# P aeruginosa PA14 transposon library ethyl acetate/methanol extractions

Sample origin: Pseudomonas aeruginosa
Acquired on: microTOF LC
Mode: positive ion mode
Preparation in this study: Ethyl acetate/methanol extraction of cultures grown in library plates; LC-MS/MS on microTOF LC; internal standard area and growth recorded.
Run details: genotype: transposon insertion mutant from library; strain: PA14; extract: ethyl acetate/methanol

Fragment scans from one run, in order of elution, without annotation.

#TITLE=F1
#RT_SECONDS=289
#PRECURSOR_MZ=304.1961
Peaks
302.212, 1.00
175.064, 0.55
159.070, 0.44
304.197, 0.21
162.056, 0.12
186.093, 0.12
160.077, 0.08
172.073, 0.07
189.077, 0.06
214.108, 0.06
147.071, 0.05
230.119, 0.05
201.103, 0.05
174.059, 0.04
187.094, 0.04
146.063, 0.04

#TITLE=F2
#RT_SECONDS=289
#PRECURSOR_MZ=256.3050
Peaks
186.053, 1.00
175.073, 0.25
219.127, 0.20
184.077, 0.19
202.090, 0.19
231.101, 0.17

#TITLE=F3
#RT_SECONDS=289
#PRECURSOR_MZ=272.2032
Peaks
272.205, 1.00
184.077, 0.59
159.070, 0.42
270.185, 0.32
172.080, 0.27
175.065, 0.23
168.076, 0.18
147.065, 0.12
185.079, 0.11
188.069, 0.08
127.058, 0.07
186.065, 0.07
270.105, 0.06
158.058, 0.06
187.069, 0.06
198.086, 0.05
189.084, 0.05
173.089, 0.04
95.088, 0.04
243.134, 0.04
174.055, 0.04
156.076, 0.04

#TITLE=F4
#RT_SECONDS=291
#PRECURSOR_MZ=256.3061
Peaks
184.077, 1.00
159.069, 0.95
185.091, 0.84
214.098, 0.74
186.064, 0.68
198.140, 0.58
146.057, 0.55
174.045, 0.50

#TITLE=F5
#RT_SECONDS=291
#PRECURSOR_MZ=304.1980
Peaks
302.213, 1.00
175.060, 0.39
159.069, 0.33
301.234, 0.24
172.076, 0.12
162.060, 0.11
173.087, 0.08
176.063, 0.06
104.049, 0.05
160.070, 0.05
202.087, 0.05
259.155, 0.05
286.193, 0.05
186.096, 0.04
276.195, 0.04
242.162, 0.04
200.067, 0.04

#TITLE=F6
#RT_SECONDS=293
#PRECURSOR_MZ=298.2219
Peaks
298.218, 1.00
159.071, 0.35
184.076, 0.28
172.077, 0.20
185.085, 0.19
296.204, 0.06
160.077, 0.06
186.094, 0.06
173.085, 0.05
198.091, 0.03
158.063, 0.02
212.107, 0.02
199.099, 0.02
200.107, 0.02
183.071, 0.02
210.089, 0.02
256.178, 0.02
211.100, 0.02
196.073, 0.02
214.124, 0.02

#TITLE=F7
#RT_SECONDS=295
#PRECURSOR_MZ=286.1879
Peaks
286.184, 1.00
186.058, 0.73
175.065, 0.33
188.073, 0.12
187.060, 0.09
146.062, 0.08
202.088, 0.07
174.057, 0.06
201.080, 0.06
200.072, 0.05
176.071, 0.04
147.071, 0.04
189.079, 0.03

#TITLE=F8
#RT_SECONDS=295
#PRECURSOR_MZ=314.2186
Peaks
314.215, 1.00
175.065, 0.29
159.069, 0.19
188.072, 0.18
146.063, 0.13
312.227, 0.10
174.056, 0.09
189.075, 0.08
172.078, 0.08
176.070, 0.05
202.086, 0.05
162.060, 0.04
184.076, 0.04
160.073, 0.03
200.074, 0.03
198.092, 0.03
296.200, 0.03
173.083, 0.03
185.080, 0.03
147.065, 0.02
130.065, 0.02
199.093, 0.02

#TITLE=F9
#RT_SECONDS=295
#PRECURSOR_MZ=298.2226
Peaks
298.219, 1.00
184.077, 0.42
159.070, 0.41
185.084, 0.27
172.077, 0.19
296.204, 0.12
186.092, 0.10
198.093, 0.06
210.092, 0.06
173.081, 0.05
211.101, 0.04
168.081, 0.04
196.082, 0.03
183.074, 0.02
187.094, 0.02
145.056, 0.02
212.109, 0.02
160.071, 0.02

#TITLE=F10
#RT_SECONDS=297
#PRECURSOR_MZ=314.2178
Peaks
314.214, 1.00
175.064, 0.22
159.068, 0.22
188.072, 0.14
198.093, 0.11
312.230, 0.09
184.077, 0.09
172.075, 0.07
174.056, 0.07
189.077, 0.06
146.061, 0.05
162.057, 0.05
176.071, 0.04
185.082, 0.03
212.108, 0.03
158.062, 0.02
202.092, 0.02
183.071, 0.02
199.097, 0.02
298.221, 0.02
144.045, 0.02
147.067, 0.01

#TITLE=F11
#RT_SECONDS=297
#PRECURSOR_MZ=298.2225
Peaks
298.221, 1.00
159.070, 0.33
172.078, 0.20
184.077, 0.18
185.085, 0.12
186.092, 0.05
198.092, 0.04
160.073, 0.03
173.084, 0.03
168.082, 0.03
296.206, 0.02
199.100, 0.02

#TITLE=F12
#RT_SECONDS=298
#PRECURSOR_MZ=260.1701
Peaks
260.168, 1.00
175.064, 0.32
176.066, 0.12
188.072, 0.10
147.074, 0.09
172.072, 0.07
258.147, 0.05
202.081, 0.04
174.055, 0.04
148.074, 0.04
186.062, 0.04
189.089, 0.04
245.104, 0.03
159.061, 0.02
